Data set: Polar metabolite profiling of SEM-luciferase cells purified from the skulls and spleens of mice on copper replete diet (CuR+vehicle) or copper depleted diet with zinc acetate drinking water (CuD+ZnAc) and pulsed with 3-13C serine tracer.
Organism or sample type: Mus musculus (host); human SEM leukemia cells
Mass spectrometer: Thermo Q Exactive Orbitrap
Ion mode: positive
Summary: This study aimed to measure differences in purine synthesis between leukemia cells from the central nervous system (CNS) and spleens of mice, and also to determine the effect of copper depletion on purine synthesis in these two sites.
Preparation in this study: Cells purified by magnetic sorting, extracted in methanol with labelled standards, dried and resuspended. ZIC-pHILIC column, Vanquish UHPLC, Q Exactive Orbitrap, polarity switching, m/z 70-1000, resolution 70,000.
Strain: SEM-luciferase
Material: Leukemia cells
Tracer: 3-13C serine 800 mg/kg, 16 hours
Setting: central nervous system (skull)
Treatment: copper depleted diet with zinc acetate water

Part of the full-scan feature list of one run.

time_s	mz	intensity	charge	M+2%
7	796.509	1.2e5	-	-
7	240.176	1.0e5	-	-
13	234.181	9.7e4	-	-
16	651.437	1.2e5	-	-
16	290.231	9.8e4	-	-
19	71.938	1.0e6	-	-
21	74.098	1.3e5	-	-
21	330.138	9.8e4	-	-
22	225.193	9.7e4	-	-
23	181.158	1.1e5	-	-
27	448.264	9.7e4	-	-
28	647.380	1.8e5	1	-
29	71.939	1.1e6	-	-
31	313.273	1.6e5	-	-
31	340.866	1.4e5	-	-
31	123.116	1.0e5	-	-
33	71.938	1.1e6	-	-
33	184.072	1.1e5	-	-
33	411.336	1.1e5	-	-
33	86.060	1.0e5	-	-
36	85.076	1.0e6	-	-
36	98.071	9.9e5	-	-
36	103.086	2.9e5	-	-
36	476.277	1.0e5	-	-
37	71.939	1.3e6	-	-
37	221.014	1.1e5	-	-
37	502.213	1.0e5	-	-
38	278.238	3.0e5	-	-
38	152.081	1.4e5	-	-
38	110.071	1.1e5	-	-
38	102.091	1.1e5	-	-
40	278.111	1.2e5	-	-
40	377.307	1.1e5	-	-
41	71.938	1.1e6	-	-
41	449.341	1.2e5	-	-
42	680.401	1.0e5	-	-
42	814.431	9.6e4	-	-
43	386.307	1.3e5	-	-
44	445.309	1.3e5	-	-
47	126.102	1.5e5	-	-
47	117.065	1.5e5	-	-
47	179.092	1.3e5	-	-
47	813.588	1.1e5	-	-
47	138.102	1.1e5	-	-
47	99.055	9.7e4	-	-
49	154.049	1.3e5	-	-
50	527.401	1.2e5	-	-
50	123.116	1.1e5	-	-
50	163.075	1.0e5	-	-
52	647.367	2.6e5	-	-
54	301.129	1.3e5	-	-
54	548.194	1.2e5	-	-
54	334.281	1.1e5	-	-
54	647.351	1.1e5	-	-
54	95.060	1.0e5	-	-
57	71.939	1.2e6	-	-
57	250.171	5.1e5	-	-
57	433.305	1.1e5	-	-
58	258.199	1.0e5	-	-
59	147.091	1.2e5	-	-
59	504.330	1.2e5	-	-
59	460.243	1.0e5	-	-
61	162.091	1.0e5	-	-
62	230.135	1.1e5	-	-
62	302.221	1.0e5	-	-
62	448.265	9.9e4	-	-
63	198.112	1.0e5	-	-
64	143.081	1.4e5	-	-
64	290.874	1.3e5	-	-
64	179.092	1.1e5	-	-
64	188.127	1.0e5	-	-
65	156.076	1.3e5	-	-
66	184.919	1.2e5	-	-
66	196.132	9.7e4	-	-
68	126.102	5.5e5	-	-
68	168.945	3.0e5	-	-
68	127.086	1.5e5	-	-
68	364.325	1.1e5	-	-
68	372.147	1.1e5	-	-
68	548.195	1.0e5	-	-
68	168.065	9.9e4	-	-
69	385.159	1.8e5	-	-
70	213.158	1.2e5	-	-
71	103.086	7.1e5	-	-
71	119.081	6.1e5	-	-
71	140.081	4.5e5	-	-
71	326.364	2.6e5	-	-
71	163.097	2.5e5	-	-
71	154.097	2.0e5	-	-
71	175.097	1.9e5	-	-
71	110.071	1.8e5	-	-
71	138.102	1.6e5	-	-
71	149.081	1.4e5	-	-
71	150.102	1.3e5	-	-
71	202.108	1.2e5	-	-
71	334.296	1.2e5	-	-
71	123.091	1.2e5	-	-
71	753.376	1.2e5	-	-
72	146.925	1.5e5	-	-
72	275.223	1.1e5	-	-
